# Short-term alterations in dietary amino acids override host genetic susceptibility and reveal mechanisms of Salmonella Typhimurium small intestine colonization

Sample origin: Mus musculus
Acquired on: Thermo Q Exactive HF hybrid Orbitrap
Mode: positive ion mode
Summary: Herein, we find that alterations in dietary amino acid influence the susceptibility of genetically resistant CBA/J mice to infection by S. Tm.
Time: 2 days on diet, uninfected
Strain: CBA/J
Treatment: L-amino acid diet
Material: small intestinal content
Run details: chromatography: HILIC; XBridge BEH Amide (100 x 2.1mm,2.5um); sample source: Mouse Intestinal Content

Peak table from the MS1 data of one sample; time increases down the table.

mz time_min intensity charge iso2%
572.305 4.84 6.0e5 - -
118.065 4.85 1.3e6 - -
166.082 4.85 5.6e5 - -
130.065 4.85 3.9e5 - -
144.081 4.86 8.5e5 1 -
334.180 4.86 6.4e5 - -
132.081 4.86 6.3e5 - -
373.244 4.86 1.8e6 1 -
146.060 4.86 1.4e6 - -
118.065 4.87 1.8e6 - -
412.206 4.87 1.6e6 1 -
230.098 4.87 8.9e5 - -
228.082 4.87 6.4e5 - -
793.902 4.87 5.2e5 2 -
243.053 4.87 5.0e5 - -
492.281 4.87 4.5e5 1 -
288.192 4.87 1.2e6 1 -
310.174 4.87 7.3e5 - -
431.169 4.87 6.3e5 1 -
374.228 4.87 4.9e5 1 -
421.244 4.87 4.2e5 - -
302.207 4.87 2.6e6 1 -
166.092 4.87 9.0e5 - -
173.130 4.87 8.6e5 - -
249.061 4.87 7.0e5 - -
166.081 4.87 5.3e5 - -
104.107 4.88 1.1e6 - -
192.093 4.88 7.2e5 - -
395.226 4.88 5.7e5 - -
118.065 4.88 2.0e6 1 -
324.189 4.88 8.2e5 1 -
209.122 4.88 4.2e5 - -
189.074 4.89 3.1e6 - -
131.049 4.89 1.6e6 - -
127.125 4.89 1.2e6 - -
558.237 4.89 7.5e5 1 -
92.037 4.89 7.2e5 - -
399.260 4.89 6.9e5 1 -
543.350 4.89 4.7e5 1 -
484.313 4.89 4.2e5 - -
107.049 4.90 9.0e5 1 -
359.229 4.90 1.6e6 1 -
681.378 4.90 4.5e5 - -
387.260 4.91 1.4e6 1 -
149.060 4.91 1.3e6 1 -
381.211 4.91 9.2e5 - -
239.137 4.91 8.1e5 1 -
215.139 4.91 4.6e5 - -
481.258 4.91 4.4e5 1 -
173.130 4.91 1.3e6 1 -
91.055 4.91 7.4e5 - -
494.812 4.92 6.2e5 - -
524.254 4.93 6.0e5 - -
320.164 4.93 8.3e5 - -
630.382 4.94 9.1e5 1 -
409.242 4.94 4.5e5 - -
366.202 4.94 7.6e5 - -
111.055 4.94 2.0e6 - -
429.271 4.95 3.5e6 1 3
210.050 4.95 5.3e5 - -
652.364 4.95 5.1e5 1 -
74.096 4.95 3.3e6 - -
208.116 4.95 2.3e6 - -
451.253 4.95 1.6e6 1 -
104.107 4.95 1.1e6 1 -
388.184 4.95 3.8e5 - -
162.076 4.96 4.7e5 - -
811.432 4.97 5.2e5 - -
120.102 4.97 4.6e5 - -
789.450 4.98 9.3e5 1 -
664.316 4.98 5.6e5 1 -
141.066 5.00 2.0e6 - -
164.128 5.01 8.0e5 - -
393.213 5.01 4.8e5 - -
157.108 5.01 1.8e6 - -
738.382 5.01 3.9e5 1 -
679.383 5.02 1.0e6 1 8
456.281 5.02 6.6e5 - -
444.282 5.02 4.9e5 1 -
141.066 5.03 3.2e6 1 -
133.099 5.03 7.7e5 1 -
262.165 5.03 7.2e5 - -
131.718 5.03 3.8e5 - -
263.139 5.04 2.6e6 1 -
123.055 5.04 9.1e5 1 -
793.451 5.04 5.1e5 1 -
157.108 5.04 3.4e6 - -
794.483 5.04 4.4e5 - -
532.294 5.04 4.3e5 - -
302.150 5.05 6.3e5 1 -
647.393 5.05 5.4e5 1 -
493.273 5.05 4.0e5 - -
478.264 5.05 3.9e5 - -
310.173 5.05 5.5e5 1 -
281.149 5.06 3.2e6 1 -
249.127 5.06 1.8e6 - -
663.388 5.06 9.9e5 1 9
300.192 5.06 9.3e5 1 -
132.105 5.06 1.5e6 - -
132.105 5.06 8.4e5 - -
691.916 5.06 4.6e5 1 -
685.370 5.06 4.0e5 1 -
302.207 5.07 2.1e6 1 -
288.192 5.07 1.7e6 1 -
549.320 5.07 1.4e6 1 7
303.131 5.07 7.2e5 - -
176.092 5.07 4.0e5 - -
303.191 5.08 1.0e6 1 -
324.189 5.08 6.5e5 - -
112.050 5.09 3.5e6 1 -
346.234 5.09 3.9e5 - -
266.075 5.09 1.6e6 - -
244.093 5.09 3.2e6 1 -
560.311 5.09 6.2e5 - -
600.291 5.09 4.3e5 - -
257.074 5.09 4.2e5 1 -
494.811 5.10 1.3e6 - -
74.096 5.11 3.2e6 - -
487.178 5.11 1.2e6 1 4
541.334 5.11 4.1e5 - -
407.229 5.11 3.9e5 1 -
391.201 5.12 5.7e5 1 5
133.105 5.12 3.4e6 - -
229.155 5.12 2.0e6 - -
118.086 5.12 1.6e6 1 -
713.455 5.13 7.7e5 1 10
74.096 5.13 3.3e6 - -
166.086 5.13 2.3e6 - -
229.155 5.15 3.1e6 - -
92.037 5.15 5.6e5 - -
318.202 5.16 8.8e5 1 -
616.222 5.19 6.5e5 - -
271.165 5.19 5.0e5 1 -
531.310 5.19 1.2e6 1 4
116.071 5.19 4.7e5 1 -
693.363 5.20 4.8e5 1 8
145.109 5.21 8.8e5 1 -
365.192 5.22 2.6e6 1 -
313.122 5.22 4.1e5 1 -
74.096 5.24 3.4e6 - -
603.371 5.24 6.6e5 1 -
309.138 5.24 4.3e5 - -
387.174 5.24 4.0e5 - -
494.812 5.26 8.9e5 1 -
74.096 5.28 3.3e6 - -
757.481 5.28 5.2e5 1 -
374.228 5.28 4.3e5 1 -
679.383 5.29 1.7e6 1 7
183.080 5.29 1.5e6 1 5
609.251 5.29 7.9e5 1 -
800.487 5.30 7.7e5 1 12
176.066 5.30 3.9e5 - -
377.192 5.30 7.1e5 - -
152.057 5.31 1.0e6 - -
436.229 5.31 4.4e5 1 -
345.213 5.32 1.0e6 1 -
347.095 5.32 1.6e6 - -
456.207 5.32 8.6e5 1 -
675.392 5.32 4.7e5 1 -
445.265 5.32 4.6e5 1 -
522.266 5.32 4.1e5 1 -
360.213 5.32 4.1e5 - -
461.243 5.32 3.8e5 - -
693.362 5.33 6.3e5 1 -
575.319 5.33 5.6e5 1 -
276.134 5.33 5.4e5 1 -
87.100 5.33 2.1e6 1 -
237.123 5.33 1.8e6 1 -
359.229 5.33 1.4e6 1 -
216.142 5.33 9.8e5 1 -
601.297 5.34 4.4e5 1 -
381.211 5.34 4.4e5 1 -
152.057 5.35 2.0e6 - -
644.394 5.35 7.3e5 1 7
614.387 5.35 5.0e5 1 -
227.139 5.35 3.5e6 1 -
320.164 5.35 6.2e5 1 19
403.255 5.35 5.3e5 - -
244.079 5.36 4.9e5 - -
84.912 5.37 7.0e5 - -
225.121 5.37 1.3e6 1 -
132.105 5.37 3.8e5 - -
306.081 5.37 2.2e6 1 -
367.195 5.37 5.6e5 - -
285.102 5.37 4.1e5 - -
373.244 5.37 3.8e5 1 -
352.187 5.38 4.5e5 - -
148.097 5.38 9.4e5 - -
389.239 5.39 4.8e5 - -
416.250 5.39 4.3e5 - -
577.334 5.39 7.2e5 1 -
288.192 5.39 5.0e5 1 -
274.176 5.39 4.9e5 1 -
84.912 5.40 1.1e6 - -
281.150 5.40 5.3e5 1 -
86.909 5.41 4.6e5 - -
241.095 5.41 4.2e5 1 -
322.055 5.41 1.5e6 1 6
287.160 5.41 4.0e5 - -
74.096 5.42 3.2e6 - -
122.924 5.43 4.8e5 - -
92.037 5.44 5.0e5 - -
74.096 5.44 3.4e6 - -
248.149 5.44 1.4e6 - -
122.924 5.44 1.2e6 - -
132.102 5.45 2.7e6 - -
206.886 5.45 6.2e5 - -
203.139 5.47 2.3e6 - -
248.149 5.47 1.8e6 1 -
124.923 5.47 6.9e5 - -
206.886 5.50 3.4e6 - -
118.086 5.50 2.3e6 - -
124.923 5.50 1.5e6 - -
260.053 5.51 9.7e5 1 7
124.923 5.52 1.6e6 1 4
458.770 5.52 1.5e6 1 43
626.693 5.52 6.5e5 1 56
794.615 5.52 4.2e5 - -
542.731 5.52 1.3e6 1 49
158.040 5.53 1.1e6 - -
374.808 5.53 8.7e5 1 38
150.058 5.53 8.9e5 - -
710.654 5.53 5.4e5 1 -
158.040 5.54 2.9e6 - -
132.102 5.56 1.3e6 - -
225.970 5.58 1.9e6 1 18
309.931 5.58 5.0e5 - -
393.893 5.58 5.6e5 1 27
513.299 5.59 3.1e6 1 -
275.119 5.59 5.1e5 - -
104.053 5.60 1.4e6 - -
162.124 5.60 5.2e5 - -
158.040 5.60 3.2e6 - -
235.165 5.61 3.0e6 1 -
552.230 5.61 8.8e5 - -
117.762 5.61 7.8e5 3 -
118.412 5.61 7.1e5 - -
119.083 5.61 1.4e6 - -
152.054 5.61 1.1e6 1 -
117.760 5.61 4.0e5 - -
74.096 5.62 3.2e6 - -
213.123 5.62 2.0e6 - -
140.068 5.63 9.2e5 - -
257.147 5.63 5.6e5 - -
119.092 5.64 5.1e5 - -
213.123 5.65 3.5e6 1 -
106.086 5.65 1.0e6 - -
494.812 5.65 4.0e5 - -
771.367 5.65 3.9e5 2 -
312.132 5.66 1.1e6 1 7
298.116 5.66 7.3e5 1 -
389.239 5.66 5.7e5 - -
271.105 5.66 4.6e5 1 -
324.132 5.66 3.9e5 1 -
427.195 5.66 5.9e5 1 -
74.096 5.67 3.3e6 - -
274.176 5.67 8.2e5 1 -
342.143 5.67 4.4e5 1 -
360.213 5.68 6.3e5 - -
634.211 5.68 6.2e5 - -
233.150 5.69 1.8e6 - -
373.244 5.69 6.2e5 1 -
279.134 5.69 5.7e5 1 -
332.218 5.69 5.0e5 1 -
431.250 5.69 4.2e5 - -
223.108 5.71 1.3e6 - -
304.187 5.71 1.0e6 - -
403.255 5.71 7.0e5 1 -
383.144 5.71 5.0e5 - -
466.240 5.71 4.2e5 1 -
218.114 5.71 4.1e5 - -
345.213 5.71 7.9e5 1 -
395.202 5.71 7.1e5 1 -
162.076 5.72 2.0e6 1 -
163.116 5.72 1.8e6 - -
155.093 5.72 5.9e5 - -
92.037 5.72 5.4e5 - -
218.139 5.72 8.6e5 - -
440.112 5.72 6.3e5 1 -
86.097 5.72 4.4e5 - -
170.163 5.73 3.4e6 - -
422.213 5.73 7.9e5 - -
318.202 5.73 5.1e5 - -
351.176 5.73 2.7e6 1 -
558.186 5.73 2.3e6 1 5
657.308 5.73 8.6e5 - -
535.089 5.73 7.4e5 1 -
630.309 5.73 6.4e5 - -
494.234 5.73 4.9e5 1 -
310.161 5.73 4.6e5 - -
266.135 5.73 4.6e5 - -
423.197 5.74 1.3e6 - -
544.312 5.74 9.5e5 1 -
130.050 5.74 7.6e5 - -
616.280 5.74 6.6e5 - -
205.082 5.74 4.7e5 - -
87.044 5.74 4.6e5 - -
286.176 5.74 9.4e5 - -
215.139 5.74 8.6e5 - -
166.135 5.74 7.3e5 - -
519.116 5.74 7.2e5 - -
208.064 5.74 7.2e5 - -
346.197 5.74 5.0e5 - -
170.601 5.74 4.9e5 - -
452.224 5.74 4.4e5 - -
534.329 5.74 3.8e5 - -
104.071 5.75 1.9e6 - -
259.092 5.75 9.1e5 1 -
381.187 5.75 9.0e5 1 -
272.160 5.75 5.4e5 - -
615.278 5.75 2.3e6 - -
221.095 5.75 9.3e5 - -
498.288 5.75 8.6e5 1 -
229.155 5.75 8.1e5 1 -
243.134 5.76 1.8e6 1 -
172.166 5.76 1.6e6 1 -
615.289 5.76 1.4e6 - -
533.325 5.76 1.2e6 - -
295.129 5.76 6.9e5 - -
661.267 5.76 5.4e5 1 -
409.182 5.76 5.2e5 1 -
171.740 5.76 3.9e5 - -
384.115 5.76 3.1e6 1 -
267.134 5.76 1.5e6 1 -
349.160 5.76 1.3e6 1 -
170.603 5.76 9.3e5 - -
260.160 5.76 9.0e5 - -
171.737 5.76 8.9e5 - -
271.140 5.76 8.2e5 - -
111.148 5.76 6.8e5 - -
514.160 5.76 6.1e5 1 -
316.187 5.76 5.9e5 - -
141.113 5.76 4.8e5 - -
86.060 5.76 4.0e5 - -
253.166 5.77 6.6e5 1 -
618.238 5.77 4.9e5 - -
342.129 5.78 2.1e6 1 -
413.124 5.78 6.3e5 - -
158.081 5.78 5.0e5 - -
621.327 5.79 1.5e6 1 -
618.799 5.79 4.5e5 1 -
111.055 5.79 4.5e5 - -
171.182 5.79 3.8e5 - -
162.076 5.79 1.6e6 - -
494.812 5.79 7.3e5 - -
246.134 5.79 9.7e5 1 -
150.058 5.79 8.2e5 1 -
643.309 5.82 5.7e5 1 -
147.121 5.83 4.4e5 1 -
144.048 5.83 4.4e5 - -
231.134 5.83 4.4e5 - -
122.071 5.84 1.1e6 - -
187.108 5.84 9.4e5 - -
221.092 5.85 6.8e5 - -
118.086 5.86 3.1e6 - -
158.081 5.90 4.0e5 - -
700.334 5.92 8.4e5 1 7
74.096 5.93 3.5e6 - -
480.278 5.93 5.4e5 1 -
233.150 5.93 5.1e5 1 -
516.299 5.93 4.1e5 - -
77.263 5.93 3.9e5 - -
494.812 5.95 7.3e5 1 -
126.137 5.96 1.3e6 - -
80.131 5.98 1.1e6 - -
189.123 5.99 1.4e6 1 -
123.044 6.00 2.2e6 - -
223.108 6.00 6.5e5 1 -
80.131 6.01 2.0e6 - -
166.058 6.01 8.6e5 - -
405.106 6.01 5.6e5 1 -
810.412 6.01 9.2e5 1 13
434.189 6.01 7.6e5 1 -
226.045 6.01 4.3e5 1 -
366.166 6.01 4.0e5 - -
366.095 6.02 8.5e5 1 9
204.063 6.02 6.7e5 - -
512.269 6.02 6.3e5 1 -
282.120 6.02 1.8e6 - -
788.430 6.03 9.1e5 1 10
95.049 6.04 7.8e5 1 -
490.287 6.04 5.4e5 - -
119.049 6.04 1.9e6 - -
147.044 6.04 1.9e6 1 -
260.161 6.05 8.8e5 - -
230.125 6.05 6.0e5 - -
327.155 6.05 5.5e5 1 -
91.055 6.05 1.2e6 1 -
232.118 6.05 4.7e5 1 -
286.176 6.05 4.3e5 - -
663.898 6.06 7.7e5 2 -
363.170 6.06 4.7e5 - -
80.131 6.07 3.6e6 1 -
255.098 6.07 1.3e6 1 -
518.154 6.07 1.0e6 1 -
859.426 6.07 7.0e5 1 -
123.055 6.07 6.5e5 - -
349.139 6.08 1.5e6 - -
337.079 6.09 2.3e6 1 -
162.113 6.09 2.3e6 - -
